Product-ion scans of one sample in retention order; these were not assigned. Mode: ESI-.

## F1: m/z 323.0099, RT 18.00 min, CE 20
178.992 100
129.055 92
154.995 79
177.000 69
294.999 59
198.994 41
144.989 34
231.019 27
318.179 22
234.989 14
304.805 12
297.169 10
219.823 10
173.874 10
232.120 9
100.971 8
309.988 7
273.053 7
274.813 6
257.264 5
320.865 5
246.003 5

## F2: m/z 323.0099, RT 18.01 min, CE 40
214.989 100
149.001 80
164.995 37
161.007 29
255.782 12
165.008 10
110.083 8
216.056 7
164.042 7
234.861 6
318.801 6
157.845 6
126.921 5
168.827 5
302.920 5
312.136 5
199.177 5
217.249 5
197.171 4
292.976 4
215.045 4
113.991 4

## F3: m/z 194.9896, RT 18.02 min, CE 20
134.987 100
127.075 81
187.034 20
135.009 16
113.125 9
123.866 8
149.094 6
169.827 6
105.942 6
119.870 5
175.188 5
174.815 5
116.154 4
102.891 4
112.047 4
112.983 4
122.954 4
145.038 4
138.928 4
145.175 4
144.085 3

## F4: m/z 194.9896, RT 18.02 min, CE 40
142.089 100
184.982 15
175.805 14
165.850 11
163.984 11
124.944 10
156.021 10
192.821 10
125.056 9
102.933 9
113.842 8
129.172 8
118.936 8
123.835 8
142.121 6
153.942 6
165.197 6

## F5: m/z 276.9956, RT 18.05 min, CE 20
256.981 100
177.035 83
237.130 73
236.997 53
112.840 50
200.844 18
200.790 17
102.852 14
159.817 11
209.096 10
227.975 10
239.207 9
122.050 9
129.896 9
228.020 8
208.087 8
241.828 8
161.182 8
132.113 7
177.066 7
197.977 7
258.264 7

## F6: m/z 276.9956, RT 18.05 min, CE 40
228.991 100
140.995 68
116.996 55
152.995 37
196.790 18
215.146 13
203.008 13
241.142 11
274.853 10
128.931 10
203.881 10
256.228 8
269.702 7
182.778 7
183.979 7
260.139 7
209.967 7
246.746 7
235.230 6
160.199 6
127.084 6
163.055 5

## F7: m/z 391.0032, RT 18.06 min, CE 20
125.096 100
246.980 86
214.951 69
266.984 67
360.229 66
155.865 59
218.984 58
150.996 55
108.992 55
216.990 54
352.009 52
325.022 48
371.050 46
377.990 45
241.007 44
113.058 42
221.002 38
274.978 37
222.912 37
130.994 36
271.977 26
373.214 24

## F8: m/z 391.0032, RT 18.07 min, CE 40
302.980 100
206.983 95
266.980 89
127.037 83
227.011 47
164.987 45
250.995 45
105.018 38
228.991 36
344.205 31
255.078 17
139.901 14
119.013 14
300.806 14
106.885 13
107.098 12
158.098 8
195.014 8
238.273 8
105.104 8
302.092 7
280.764 7

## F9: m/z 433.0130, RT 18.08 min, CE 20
214.992 100
226.995 94
357.186 83
188.978 80
270.999 73
348.991 65
304.986 59
342.979 57
350.021 52
269.113 50
268.983 45
228.990 44
279.078 34
308.995 29
347.015 26
330.996 26
328.779 23
392.140 19
309.122 18
205.005 17
366.006 12
249.006 10

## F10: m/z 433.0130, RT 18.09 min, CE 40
268.984 100
222.984 83
254.981 74
197.000 69
182.981 67
240.991 67
175.013 63
116.994 56
132.988 50
209.002 45
223.989 39
227.050 37
228.989 32
189.227 28
189.188 19
421.052 12
285.186 11
332.655 10
293.822 9
108.140 8
357.720 8
427.720 8

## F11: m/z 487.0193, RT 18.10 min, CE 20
322.964 100
365.023 99
238.994 97
229.096 91
362.999 81
299.008 78
302.982 77
259.001 71
366.993 69
169.006 67
388.014 64
226.194 63
306.979 58
323.025 54
346.969 51
272.990 50
339.048 48
251.008 48
343.000 44
438.989 41
340.972 41
326.985 40

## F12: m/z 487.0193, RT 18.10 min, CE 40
236.997 100
278.984 80
126.997 79
254.985 73
195.007 61
239.013 60
272.989 60
302.981 58
230.987 52
323.989 51
130.993 49
255.025 45
426.988 45
100.942 41
336.011 39
247.000 36
228.990 36
310.982 33
223.997 31
267.235 21
347.237 21
262.990 17

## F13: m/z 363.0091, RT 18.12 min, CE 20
282.981 100
262.987 93
243.991 89
136.984 82
343.003 81
186.998 70
206.984 66
216.988 63
256.982 48
322.995 44
149.005 38
238.933 37
254.990 36
302.978 32
200.997 30
322.968 25
163.038 25
189.949 20
178.089 15
196.878 12
229.005 12
238.993 10

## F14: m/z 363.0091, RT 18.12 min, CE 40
218.986 100
101.993 57
283.000 52
240.959 48
152.998 45
266.987 29
209.026 28
140.995 28
176.996 26
109.031 26
126.996 26
108.985 25
162.999 20
228.974 14
294.180 11
272.137 4
167.979 4
135.123 3
172.931 3
312.974 3
241.007 3

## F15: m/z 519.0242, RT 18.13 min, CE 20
314.984 100
161.006 58
479.019 57
378.979 56
281.025 56
302.000 52
332.981 51
375.001 49
353.003 46
263.006 45
304.995 41
334.993 40
335.101 34
415.986 34
322.075 31
324.000 30
356.984 29
459.004 28
408.986 27
381.990 26
242.012 25
139.079 25

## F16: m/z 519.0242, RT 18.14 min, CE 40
113.004 100
110.037 81
291.005 69
488.111 69
178.991 68
324.983 67
354.997 61
267.008 61
314.988 59
327.061 58
238.979 55
156.987 50
236.987 47
310.004 45
284.943 45
294.990 43
229.015 43
411.007 41
336.987 38
284.981 38
378.982 37
387.002 37

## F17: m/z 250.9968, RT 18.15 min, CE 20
182.988 100
163.000 87
147.004 80
158.991 75
190.990 72
210.981 54
231.003 39
222.988 34
177.811 25
188.166 12
132.841 9
244.289 9
227.251 8
144.837 8
207.005 8
110.956 7
209.066 7
177.038 6
161.080 6
199.079 6
112.106 6
108.122 6

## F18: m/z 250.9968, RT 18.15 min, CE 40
108.991 100
116.995 53
140.997 33
187.090 15
175.146 8
217.100 6
140.865 6
167.902 6
195.032 6
221.052 6
167.016 6
117.023 5
173.123 5
118.955 4
109.035 4
120.068 4
139.921 4
185.098 4
227.220 4
165.032 3
229.921 3

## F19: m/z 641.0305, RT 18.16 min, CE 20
428.977 100
414.015 79
247.042 78
551.392 76
373.009 73
315.026 62
173.078 61
308.025 59
461.062 58
236.995 58
313.142 57
451.020 55
573.055 50
377.710 50
333.756 49
392.993 47
641.025 46
269.051 44
520.981 44
561.001 41
390.994 40
196.982 40

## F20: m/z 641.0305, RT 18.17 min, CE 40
401.001 100
241.010 91
541.008 83
307.989 80
379.992 71
388.977 67
285.011 65
240.987 63
361.975 62
128.994 61
364.974 61
259.018 56
426.990 54
265.007 51
373.006 49
185.027 49
561.009 48
319.008 47
339.289 47
274.980 46
266.984 44
338.974 43

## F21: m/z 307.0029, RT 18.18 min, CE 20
266.983 100
247.002 82
128.995 58
142.994 37
219.830 35
254.994 20
171.045 18
171.890 16
218.917 16
218.986 13
247.218 13
158.133 10
240.791 8
164.090 8
277.865 8
196.064 8
247.041 8
221.161 8
254.916 8
304.059 7
118.152 7
276.961 7

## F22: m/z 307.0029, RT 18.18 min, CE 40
182.984 100
132.990 69
152.994 56
152.004 38
218.980 28
116.995 25
152.019 11
227.246 9
258.118 9
185.917 9
139.827 8
127.114 7
148.182 7
133.961 6
153.021 6
268.760 5
247.992 5
187.133 5
231.245 5
197.220 5
157.985 5
279.205 5

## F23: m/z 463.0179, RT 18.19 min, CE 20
122.991 100
318.981 84
151.019 77
268.969 58
146.988 58
280.999 51
297.991 48
187.003 46
414.986 46
253.026 45
403.050 44
290.977 43
269.000 42
362.982 39
115.033 33
314.002 32
391.019 31
132.989 30
258.996 25
382.983 24
417.180 23
271.292 23

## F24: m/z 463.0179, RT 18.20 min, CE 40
222.180 100
258.981 93
140.989 88
214.990 84
176.983 74
290.983 67
314.984 64
199.005 64
168.989 58
169.008 53
333.004 52
259.983 51
271.000 45
278.984 38
242.993 32
279.025 31
347.947 28
272.927 25
316.994 25
293.143 12
334.993 12
415.307 12

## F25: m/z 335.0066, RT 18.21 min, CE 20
140.997 100
179.015 93
316.989 70
312.759 57
116.995 54
294.998 51
225.009 45
250.990 35
155.955 12
295.989 9
129.900 6
295.033 6
289.174 6
281.995 6
179.055 5
325.917 5
323.661 5
171.085 5
278.931 5
312.796 5
269.085 5
102.081 5

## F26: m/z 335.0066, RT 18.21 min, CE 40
178.992 100
190.995 87
183.007 86
282.206 79
111.047 62
169.982 59
166.994 59
247.006 47
154.987 45
244.800 23
127.071 19
135.135 14
113.013 14
138.125 13
159.009 10
132.025 10
311.242 9
220.870 9
249.885 8
179.233 8
154.871 8
310.862 8

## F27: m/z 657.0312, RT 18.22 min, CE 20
472.983 100
183.005 100
191.010 98
490.996 89
657.025 84
402.997 83
112.983 82
473.026 81
293.054 78
433.008 77
383.009 74
143.012 70
510.984 66
356.968 63
184.093 62
586.910 62
423.022 62
244.996 60
557.022 56
134.983 53
453.015 51
576.914 51

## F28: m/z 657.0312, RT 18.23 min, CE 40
125.000 100
207.011 94
217.025 73
170.988 66
452.997 66
313.001 60
455.087 59
264.985 59
427.989 56
406.991 55
428.980 52
242.982 46
329.001 43
306.081 42
428.995 41
456.982 38
424.980 36
292.984 35
432.978 35
558.968 35
454.991 34
248.993 34

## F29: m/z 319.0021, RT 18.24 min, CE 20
166.992 100
185.994 88
216.997 59
250.989 53
290.982 49
278.969 48
203.027 48
162.999 46
232.004 44
298.974 26
213.029 23
215.987 21
258.987 19
194.988 12
279.822 11
117.074 8
269.890 8
156.142 7
169.171 6
154.020 6
160.099 6
240.273 6

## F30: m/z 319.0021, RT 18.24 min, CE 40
128.995 100
140.990 53
210.998 52
108.051 50
116.993 47
193.000 37
199.002 34
144.986 23
125.024 22
112.999 10
232.051 7
282.690 4
167.196 4
246.172 4
287.857 3

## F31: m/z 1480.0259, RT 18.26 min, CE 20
1480.021 100
295.118 10
155.075 8
534.074 7
1387.076 6
1460.182 6
1251.027 5
1070.019 5
665.495 5
749.588 5
1316.050 4
999.043 4
1303.119 4
409.007 4
943.026 4
654.093 4
690.026 3
1472.925 3
1364.401 3
1337.054 3
1432.031 3
915.051 3

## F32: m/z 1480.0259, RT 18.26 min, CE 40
1480.026 100
723.489 22
440.990 16
617.003 13
281.243 13
454.981 11
462.017 10
536.003 9
301.007 9
435.252 8
1420.141 8
725.501 8
1211.969 8
724.486 8
775.140 7
741.739 6
569.001 6
1400.103 6
300.006 6
987.063 6
375.234 6
559.987 5

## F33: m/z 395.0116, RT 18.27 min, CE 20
128.994 100
116.992 87
306.984 67
243.002 65
321.190 64
307.006 60
258.991 60
208.996 51
330.977 51
355.043 51
267.004 45
345.125 31
286.987 29
311.987 28
225.012 27
395.008 23
337.139 17
330.313 11
292.197 11
290.986 10
270.977 10
146.162 8

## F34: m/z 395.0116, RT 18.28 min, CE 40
178.993 100
202.994 73
181.016 71
159.000 68
118.992 59
142.993 56
133.994 52
106.991 51
222.996 30
244.029 29
273.984 28
164.996 24
226.017 22
226.989 21
132.989 16
166.995 16
116.996 13
297.702 7
327.790 6
141.009 5
119.016 5
271.916 5

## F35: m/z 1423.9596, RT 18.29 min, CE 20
1423.957 100
181.963 16
388.728 11
360.041 10
596.965 10
994.070 9
152.993 9
1422.081 9
1386.022 9
796.074 7
1406.121 6
1302.137 6
1159.976 6
316.984 5
1406.377 5
500.301 5
1404.123 5
827.056 5
1124.059 4
897.538 4
1201.505 4
492.007 4

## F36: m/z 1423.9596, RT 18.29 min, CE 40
1423.957 100
1143.536 18
1192.240 10
1069.746 10
820.986 10
112.984 9
111.042 9
829.442 8
692.979 8
774.006 7
1079.029 7
826.070 7
1014.086 7
815.503 6
832.067 6
615.958 6
896.615 6
832.462 5
1139.120 5
1324.120 5
759.673 5
1200.078 4

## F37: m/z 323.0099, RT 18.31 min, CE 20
198.992 100
185.989 53
282.985 51
303.174 51
176.988 41
186.993 38
252.980 20
178.995 16
140.996 16
303.223 16
217.193 14
295.027 8
312.790 6
260.985 5
207.201 5
247.193 5
307.346 5
253.260 4
192.995 4
158.055 4
216.117 4
219.876 4

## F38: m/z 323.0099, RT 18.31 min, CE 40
108.994 100
164.993 89
118.990 71
152.982 45
171.927 9
229.076 9
144.026 8
279.980 7
291.859 6
256.824 6
230.877 6
271.807 5
242.829 5
319.242 5
109.036 5
123.893 5
244.739 5
302.188 5
319.969 5
304.077 5
165.183 4
181.947 4

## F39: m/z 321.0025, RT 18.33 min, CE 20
149.001 100
169.989 46
187.933 33
261.003 31
255.189 22
242.239 18
281.001 15
256.078 9
256.980 8
301.826 8
301.131 7
129.845 7
182.858 7
135.038 7
119.840 7
316.880 7
133.849 6
287.114 6
281.241 6
292.114 5
107.069 5
290.222 5

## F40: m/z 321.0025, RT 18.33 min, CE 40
123.006 100
119.050 98
192.988 86
138.996 50
225.186 28
195.992 27
217.228 19
178.099 12
159.075 10
124.071 9
124.090 8
123.027 8
284.749 7
280.287 7
165.810 6
181.011 6
107.959 6
173.169 6
306.781 6
113.046 5
280.787 5
215.867 5

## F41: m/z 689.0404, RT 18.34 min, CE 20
417.977 100
459.023 97
253.049 92
484.994 92
207.022 90
112.987 89
620.601 84
455.973 81
129.057 81
386.993 79
140.009 73
116.996 68
406.973 65
481.980 64
360.978 63
472.013 63
379.024 61
548.000 60
601.326 58
565.077 58
339.016 58
268.983 55

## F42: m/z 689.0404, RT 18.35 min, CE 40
370.000 100
408.995 96
367.987 81
400.980 80
114.997 78
581.016 76
380.006 75
356.987 72
289.027 70
114.981 67
248.997 66
379.990 66
429.031 65
661.054 64
199.011 63
337.014 61
378.972 60
299.017 58
430.995 58
501.003 57
350.984 56
609.058 53

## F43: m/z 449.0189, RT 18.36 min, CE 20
340.975 100
304.991 91
280.988 78
305.007 71
162.998 68
369.056 62
328.989 61
388.983 60
391.326 60
261.000 58
158.987 54
216.995 52
325.001 51
256.983 50
380.974 40
300.981 39
240.985 38
428.993 37
316.980 35
408.325 24
308.977 24
235.000 22

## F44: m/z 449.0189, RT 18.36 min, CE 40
328.957 100
110.988 95
200.982 70
226.990 61
241.007 57
149.001 56
234.995 55
218.989 50
240.976 48
176.998 44
408.984 42
294.001 41
214.991 40
217.153 39
272.949 38
277.981 38
257.988 37
284.973 34
264.987 32
190.990 32
256.987 29
272.985 25

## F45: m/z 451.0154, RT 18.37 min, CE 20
274.974 100
278.987 68
324.996 67
371.040 60
431.093 59
340.971 59
175.022 58
432.010 54
216.986 54
411.001 53
362.979 52
287.004 49
268.977 47
204.990 46
303.001 46
382.346 45
376.990 41
387.189 35
176.989 35
310.885 35
222.746 33
238.993 27

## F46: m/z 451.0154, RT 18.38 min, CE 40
257.019 100
262.989 83
217.244 75
112.987 54
191.011 53
132.986 48
164.996 46
104.996 45
125.099 44
200.998 37
215.010 32
282.998 30
192.990 29
246.996 28
309.014 27
291.005 26
274.156 15
366.785 12
311.346 10
392.262 9
281.907 8
252.254 8

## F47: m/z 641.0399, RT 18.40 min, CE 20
377.014 100
517.004 84
341.835 84
323.027 77
466.991 77
521.019 73
137.062 71
495.011 64
266.991 63
187.095 58
296.984 58
561.069 58
601.090 57
309.016 56
309.035 55
273.030 55
279.009 53
315.032 52
437.034 52
155.071 51
354.278 50
389.012 50

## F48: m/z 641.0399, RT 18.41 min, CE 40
370.995 100
340.985 94
112.986 85
393.007 71
254.980 67
308.004 65
436.008 64
313.174 56
111.081 55
302.987 52
231.004 52
312.990 51
460.982 50
368.973 46
437.024 45
377.006 45
356.023 44
426.984 44
345.017 43
601.036 43
397.006 40
339.014 39

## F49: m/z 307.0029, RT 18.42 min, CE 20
266.988 100
247.000 67
130.994 64
209.247 60
147.023 57
158.988 47
135.081 44
190.995 42
221.009 31
153.027 23
216.988 22
262.184 18
108.988 14
224.998 14
161.156 13
247.806 11
130.054 9
216.880 9
205.179 7
234.153 6
124.044 6
211.054 6

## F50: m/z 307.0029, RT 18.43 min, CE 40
219.160 100
123.008 81
235.838 74
121.009 63
216.982 57
271.098 25
175.986 24
250.237 14
211.785 10
191.028 9
187.195 9
205.233 9
249.720 7
121.850 7
121.927 6
148.950 6
301.196 6
277.268 6
188.897 5
232.289 5
143.160 5
257.309 5

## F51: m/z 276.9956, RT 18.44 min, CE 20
116.995 100
216.989 35
169.997 21
266.968 11
127.114 11
229.800 8
265.720 7
244.999 6
200.963 6
113.880 6
186.088 6
142.939 6
102.014 5
175.943 5
132.857 4
107.938 4
250.787 4
218.069 4
261.188 4
159.944 4
132.977 4
228.154 4

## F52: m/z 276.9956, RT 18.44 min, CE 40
188.997 100
230.280 38
154.919 34
177.223 34
204.875 26
211.006 24
167.088 23
168.051 16
234.986 16
241.774 15
162.052 14
191.149 14
207.884 13
256.969 13
222.854 12
224.770 12
226.084 12
253.952 11
228.049 10
197.196 9
205.772 9
269.274 9

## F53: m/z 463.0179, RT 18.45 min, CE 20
198.992 100
154.995 91
290.990 88
221.010 87
280.981 81
294.993 77
298.993 75
322.994 73
255.005 65
248.064 65
361.295 58
358.990 57
319.019 56
342.994 53
419.355 50
343.096 49
339.014 47
399.021 45
267.002 45
128.996 45
375.360 44
159.061 41

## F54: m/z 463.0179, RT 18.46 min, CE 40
233.001 100
190.995 98
200.984 96
272.994 94
299.013 88
238.993 84
205.008 70
258.996 70
255.007 65
363.052 61
136.986 57
304.976 52
118.993 51
368.933 50
202.988 41
194.984 39
209.011 23
274.917 21
281.908 19
346.726 17
174.995 17
430.940 15

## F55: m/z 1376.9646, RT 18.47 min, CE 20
1376.965 100
284.995 15
414.982 13
557.013 12
281.248 9
1147.987 9
1189.049 8
1358.079 8
555.005 6
1113.083 6
1129.032 6
1357.096 6
1234.995 5
930.927 5
637.113 5
1293.408 5
1357.001 4
702.465 4
491.021 3
1269.059 3
841.550 3
1190.016 3

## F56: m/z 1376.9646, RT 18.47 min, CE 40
1376.964 100
257.243 18
674.485 15
645.447 14
253.216 12
385.007 11
1173.547 10
782.456 10
873.942 9
809.466 9
673.476 9
568.984 8
949.052 8
256.235 8
364.194 8
622.043 8
985.069 8
255.228 6
551.041 6
1095.094 6
1037.185 6
902.977 6

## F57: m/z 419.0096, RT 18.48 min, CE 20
234.999 100
255.003 100
276.987 65
320.975 59
338.990 54
264.985 53
202.995 52
318.977 47
332.980 41
204.990 39
194.986 38
291.048 34
315.021 33
359.042 32
379.017 30
317.053 27
350.228 25
235.135 23
334.974 22
368.210 20
397.769 17
228.987 15

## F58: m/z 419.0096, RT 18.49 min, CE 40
116.995 100
254.995 79
289.003 60
266.986 60
163.005 45
218.980 38
166.008 36
128.996 35
227.011 30
230.889 18
359.366 14
337.798 14
235.245 11
228.968 10
396.418 9
255.031 8
365.156 7
289.961 7
409.144 7
318.088 6
410.060 6
129.018 5

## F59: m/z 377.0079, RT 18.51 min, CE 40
165.020 100
251.980 70
205.000 53
128.998 53
183.004 52
180.987 46
148.115 26
265.958 12
335.362 12
227.808 11
128.848 11
176.183 10
204.935 10
171.881 9
185.903 9
251.134 8
189.983 7
216.046 7
269.793 7
234.904 7
185.240 7
241.169 7

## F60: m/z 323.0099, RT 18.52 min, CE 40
118.993 100
128.997 86
121.005 85
144.989 45
130.047 33
132.985 31
252.060 23
192.035 13
135.171 10
165.103 9
104.118 9
121.835 8
248.195 8
194.039 8
291.817 8
115.036 8
148.945 8
198.124 7
177.918 7
254.223 7
133.000 7
113.120 6

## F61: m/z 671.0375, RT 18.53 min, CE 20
262.994 100
522.997 90
487.016 85
409.003 81
447.017 79
296.973 76
185.001 75
463.019 71
526.990 70
239.030 70
458.988 69
586.999 67
483.020 65
239.128 62
307.013 62
591.022 60
249.154 60
227.182 60
523.156 60
332.996 60
424.981 57
608.037 57

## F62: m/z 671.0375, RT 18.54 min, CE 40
417.013 100
271.001 92
443.012 81
361.993 80
272.012 70
466.973 68
306.996 65
377.022 61
366.996 60
421.007 60
114.999 60
363.149 51
110.989 49
237.018 48
100.933 48
249.034 47
315.006 46
170.984 45
467.014 44
435.965 44
369.007 40
288.289 40

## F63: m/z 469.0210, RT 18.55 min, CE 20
261.033 100
344.974 88
220.179 87
295.040 84
237.009 79
337.019 77
361.015 74
428.966 73
130.989 68
424.026 68
248.995 63
300.992 62
226.985 58
302.981 58
380.033 58
280.049 57
111.004 54
381.202 48
297.236 46
305.010 43
325.008 36
166.994 35

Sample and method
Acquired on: Agilent 6560 Ion Mobility
Sample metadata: run type: pooled QC; method: negative mode, DDA, reversed phase lipidomics; chromatography: Reversed phase; Thermo Hypersil GOLD aQ (100 x 2.1mm,1.9um); material: Kidney
Dataset: Hypertonic stress promotes intracellular lipid accumulation via glutamine anaplerosis
